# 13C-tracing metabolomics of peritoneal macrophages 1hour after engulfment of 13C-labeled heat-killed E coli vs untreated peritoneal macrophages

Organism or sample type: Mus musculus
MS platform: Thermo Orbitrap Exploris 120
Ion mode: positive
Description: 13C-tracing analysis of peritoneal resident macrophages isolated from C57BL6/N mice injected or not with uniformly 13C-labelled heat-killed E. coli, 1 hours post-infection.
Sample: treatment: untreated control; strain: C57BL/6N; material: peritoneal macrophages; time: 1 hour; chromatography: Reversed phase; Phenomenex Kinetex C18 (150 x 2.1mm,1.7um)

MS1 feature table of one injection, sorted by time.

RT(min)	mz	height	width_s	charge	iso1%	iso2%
3.86	249.957	2.4e5	5	-	-	-
3.86	195.102	1.8e5	3	-	-	-
3.86	132.978	1.8e5	2	-	-	-
3.86	226.966	1.7e5	2	-	-	-
3.86	389.727	1.1e5	2	-	-	-
3.87	524.371	3.1e5	6	1	41	-
3.87	175.012	1.5e5	4	-	-	-
3.87	169.006	1.2e5	2	-	-	-
3.87	153.959	1.1e5	4	-	-	-
3.87	182.993	9.8e4	2	-	-	-
3.87	255.939	1.4e5	2	-	-	-
3.88	154.987	3.7e5	2	-	-	-
3.88	123.049	1.5e5	4	-	-	-
3.88	182.974	9.7e4	2	-	-	-
3.88	121.966	1.5e5	4	-	-	-
3.88	193.989	1.4e5	6	-	-	-
3.88	238.463	1.4e5	3	-	-	-
3.88	486.961	1.1e5	4	-	-	-
3.88	201.999	9.9e4	3	-	-	-
3.88	272.902	7.5e4	5	-	-	-
3.89	146.980	1.3e6	8	-	-	-
3.89	135.970	8.5e4	6	-	-	-
3.89	108.523	7.3e4	3	-	-	-
3.89	131.035	3.7e5	2	-	-	-
3.89	99.015	1.7e5	3	-	-	-
3.89	67.996	1.3e5	2	-	-	-
3.89	383.331	8.6e4	4	-	-	-
3.89	165.994	8.6e4	4	-	-	-
3.90	94.546	3.1e5	2	-	-	-
3.90	139.018	2.1e5	5	-	-	-
3.90	173.960	1.2e5	4	-	-	-
3.90	158.993	8.3e4	4	-	-	-
3.90	289.927	7.6e4	7	-	-	-
3.90	102.092	7.2e4	8	-	-	-
3.90	226.966	7.2e4	2	-	-	-
3.90	126.989	6.1e4	5	-	-	-
3.90	117.026	1.6e5	4	-	-	-
3.90	102.509	7.8e4	4	-	-	-
3.90	252.460	7.5e4	4	-	-	-
3.91	143.959	2.1e5	4	-	-	-
3.91	114.517	1.0e5	3	-	-	-
3.91	179.493	8.0e4	4	-	-	-
3.91	193.999	7.1e4	5	-	-	-
3.91	252.973	7.1e4	7	-	-	-
3.91	250.458	6.4e4	3	-	-	-
3.91	102.553	1.0e5	6	-	-	-
3.92	167.013	8.8e5	2	-	-	-
3.92	233.470	1.3e5	2	-	-	-
3.92	96.011	1.2e5	4	-	-	-
3.92	119.957	7.0e4	4	-	-	-
3.92	215.980	6.0e4	9	-	-	-
3.92	89.011	1.8e5	2	-	-	-
3.92	154.979	1.0e5	5	-	-	-
3.92	250.973	7.2e4	4	-	-	-
3.92	132.035	1.6e5	2	-	-	-
3.92	417.847	8.8e4	4	-	-	-
3.92	160.964	8.3e4	3	-	-	-
3.92	113.029	6.7e4	2	-	-	-
3.93	68.993	1.2e6	2	-	-	-
3.93	346.009	2.5e5	14	-	-	-
3.93	131.035	1.9e5	2	-	-	-
3.93	235.960	1.1e5	5	-	-	-
3.93	80.037	9.2e4	5	-	-	-
3.93	102.055	7.0e4	1	-	-	-
3.93	111.541	9.2e4	4	-	-	-
3.93	404.816	7.8e4	8	-	-	-
3.93	271.894	6.2e4	7	-	-	-
3.94	105.520	1.3e5	6	-	-	-
3.95	176.010	7.5e4	4	-	-	-
3.95	78.500	5.7e4	4	-	-	-
3.95	163.491	1.2e5	2	-	-	-
3.95	120.026	1.1e5	4	-	-	-
3.95	199.975	9.4e4	2	-	-	-
3.95	168.016	7.5e4	5	-	-	-
3.95	173.959	6.6e4	2	-	-	-
3.95	155.967	5.9e4	3	-	-	-
3.96	158.003	1.0e6	2	-	-	-
3.96	131.534	9.8e5	4	-	-	-
3.96	91.505	4.2e5	3	-	-	-
3.96	169.002	7.1e4	3	-	-	-
3.96	97.969	5.8e4	4	-	-	-
3.96	171.034	5.8e4	14	-	-	-
3.96	225.987	7.2e4	4	-	-	-
3.96	536.166	7.0e4	8	-	-	-
3.96	124.978	5.8e4	4	-	-	-
3.97	195.993	1.1e6	6	-	-	-
3.97	94.547	1.3e5	2	-	-	-
3.97	174.957	9.7e4	12	-	-	-
3.97	329.919	6.6e4	2	-	-	-
3.97	233.470	6.4e4	5	-	-	-
3.97	67.996	6.0e4	3	-	-	-
3.97	143.959	1.2e5	7	-	-	-
3.97	190.967	6.7e4	8	-	-	-
3.98	167.013	7.2e5	2	-	-	-
3.98	68.993	7.5e5	4	-	-	-
3.98	186.956	7.2e5	6	-	-	-
3.99	162.998	9.0e4	4	-	-	-
3.99	100.014	1.9e5	8	-	-	-
3.99	161.050	6.3e4	10	-	-	-
4.00	110.023	2.9e5	5	-	-	-
